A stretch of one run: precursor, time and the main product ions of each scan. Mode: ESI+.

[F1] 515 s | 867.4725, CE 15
strong (>30%): 120.081 129.102 766.842 768.623 772.599 793.276 795.716 802.611 826.904 829.425 841.395 849.138 852.604 853.109 854.144 861.813 863.478 865.389

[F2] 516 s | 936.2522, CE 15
strong (>30%): 120.081 802.559 816.414 854.574 872.951 882.984 895.794 897.853 900.973 903.971 914.017 922.772 925.275 927.229 929.046 931.533 934.530 934.741

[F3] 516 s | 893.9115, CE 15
strong (>30%): 86.096 120.080 129.102 136.076 641.321 783.541 844.397 859.184 864.360 869.376 875.694 880.697 882.647 883.681 884.678 887.238 892.056 893.899

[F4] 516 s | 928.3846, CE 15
strong (>30%): 500.249 664.596 684.458 724.744 781.358 785.255 797.974 804.056 808.000 840.972 856.617 893.904 897.657 905.736 910.862 913.266 922.106 926.642

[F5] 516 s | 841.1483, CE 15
strong (>30%): 84.081 120.081 129.103 136.076 159.091 684.420 759.054 762.144 764.100 770.614 773.930 795.423 803.330 822.167 823.701 828.140 834.841 837.275

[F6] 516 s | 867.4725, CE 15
strong (>30%): 70.066 86.096 129.102 136.076 728.206 740.097 765.221 790.414 793.879 810.029 817.685 829.715 831.245 839.193 841.179 859.875 865.808 865.927

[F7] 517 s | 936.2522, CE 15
strong (>30%): 120.080 129.104 734.213 776.757 832.100 860.625 870.021 876.237 876.611 889.796 894.042 898.664 903.107 913.499 914.046 923.906 928.866 932.667

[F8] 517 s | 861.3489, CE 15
strong (>30%): 56.050 57.021 72.029 80.110 95.019 103.987 106.013 110.844 742.870 817.041 817.785 835.643 836.766 847.888 848.216 852.763 857.141 859.833

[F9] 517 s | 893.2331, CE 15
strong (>30%): 86.097 120.081 129.102 136.075 770.193 784.881 804.345 838.739 864.438 870.186 873.604 875.441 882.211 888.350 888.894 889.786 890.231 891.648

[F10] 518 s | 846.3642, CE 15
strong (>30%): 86.096 120.081 129.102 136.075 699.505 745.452 767.859 781.892 793.119 813.920 817.269 822.472 823.613 831.348 835.185 837.072 843.337 843.953

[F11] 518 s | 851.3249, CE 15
strong (>30%): 84.080 86.096 111.075 120.080 129.102 648.954 693.218 775.680 786.857 787.098 787.480 816.160 825.336 826.498 833.619 835.239 837.505 840.984

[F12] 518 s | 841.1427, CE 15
strong (>30%): 70.065 84.080 86.095 120.081 129.102 681.351 768.395 778.304 801.794 806.647 810.650 824.510 828.154 830.123 835.096 836.265 838.964 839.356

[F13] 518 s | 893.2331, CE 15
strong (>30%): 86.097 120.080 129.102 594.668 705.215 759.684 799.747 816.078 824.481 832.306 839.622 849.996 864.393 883.867 884.346 884.858 891.173 891.462

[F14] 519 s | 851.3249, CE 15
strong (>30%): 86.097 110.071 120.081 129.103 682.349 705.390 747.485 747.846 784.558 791.953 800.192 803.651 821.075 826.040 828.245 837.746 842.113 848.932

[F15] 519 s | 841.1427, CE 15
strong (>30%): 70.065 84.080 86.097 120.080 129.102 136.075 689.092 713.247 750.528 799.363 819.122 827.063 832.818 833.845 835.024 838.083 839.090 839.554

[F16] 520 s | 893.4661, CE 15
strong (>30%): 54.910 70.100 75.981 77.944 78.968 102.094 109.971 122.912 129.102 720.903 766.773 792.146 812.578 839.950 840.870 860.681 873.954 886.980

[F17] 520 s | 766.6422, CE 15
strong (>30%): 84.044 86.096 98.921 120.081 129.102 136.075 617.953 660.223 660.513 691.395 711.494 712.874 724.959 728.581 733.279 743.703 758.397 765.132

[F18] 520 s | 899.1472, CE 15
strong (>30%): 70.065 84.082 725.109 734.943 744.452 758.808 785.029 812.954 817.859 826.840 834.514 843.820 852.560 857.331 865.126 870.843 876.023 893.141

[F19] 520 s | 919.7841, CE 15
strong (>30%): 129.102 136.076 696.137 746.147 814.383 829.999 830.360 832.481 846.493 848.078 852.033 871.189 878.823 902.836 910.658 913.483 916.233 917.697

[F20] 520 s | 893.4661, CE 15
strong (>30%): 120.081 129.102 700.791 717.432 741.140 756.345 775.043 794.332 807.461 813.249 823.902 845.894 852.910 862.588 880.930 888.284 888.775 891.462

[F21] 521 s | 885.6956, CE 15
strong (>30%): 84.080 86.097 120.081 652.726 771.669 793.686 816.410 841.730 849.060 849.390 851.860 863.089 863.789 864.805 867.193 870.128 878.880 882.853

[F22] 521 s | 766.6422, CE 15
strong (>30%): 84.045 86.097 87.056 120.080 129.101 136.074 273.019 621.768 623.577 696.271 703.470 705.889 716.366 720.381 724.558 744.251 751.819 763.621

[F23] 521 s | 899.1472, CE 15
strong (>30%): 120.079 129.102 694.269 751.226 754.775 755.623 762.639 786.415 807.517 808.140 811.224 818.537 823.695 866.528 866.946 874.027 877.183 889.309

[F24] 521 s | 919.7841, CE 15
strong (>30%): 86.096 120.081 129.102 721.394 748.100 793.023 858.677 873.354 876.958 879.789 882.418 883.872 894.440 901.362 904.055 904.949 910.376 916.560

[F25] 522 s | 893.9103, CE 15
strong (>30%): 84.081 86.096 129.101 717.430 795.170 798.137 808.591 814.362 821.078 824.757 848.417 870.036 881.649 890.721 891.547 891.661 892.354 893.913

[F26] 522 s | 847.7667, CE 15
strong (>30%): 70.065 86.096 120.081 129.102 136.076 684.292 717.392 730.358 775.665 785.034 808.404 814.922 820.907 825.120 833.541 841.965 843.402 845.867

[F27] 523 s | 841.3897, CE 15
strong (>30%): 70.065 84.082 86.097 120.081 129.102 136.076 144.038 203.008 591.972 702.189 717.427 717.942 795.614 801.967 824.985 825.268 830.030 839.761

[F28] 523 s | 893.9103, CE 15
strong (>30%): 70.065 86.095 120.081 129.103 136.076 717.429 801.955 817.285 819.053 825.471 826.048 838.498 845.464 878.290 878.763 881.783 890.053 893.905

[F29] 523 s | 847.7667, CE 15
strong (>30%): 638.990 667.542 733.712 744.751 758.147 787.592 792.089 795.496 802.211 810.575 819.370 827.857 833.919 834.436 839.356 842.781 844.906 845.561

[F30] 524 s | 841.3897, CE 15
strong (>30%): 86.096 120.080 129.101 574.868 685.560 707.467 709.639 728.817 746.809 794.366 810.957 811.326 811.440 823.463 823.513 829.198 837.526 838.953

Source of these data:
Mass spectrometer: Waters SYNAPT G2-S
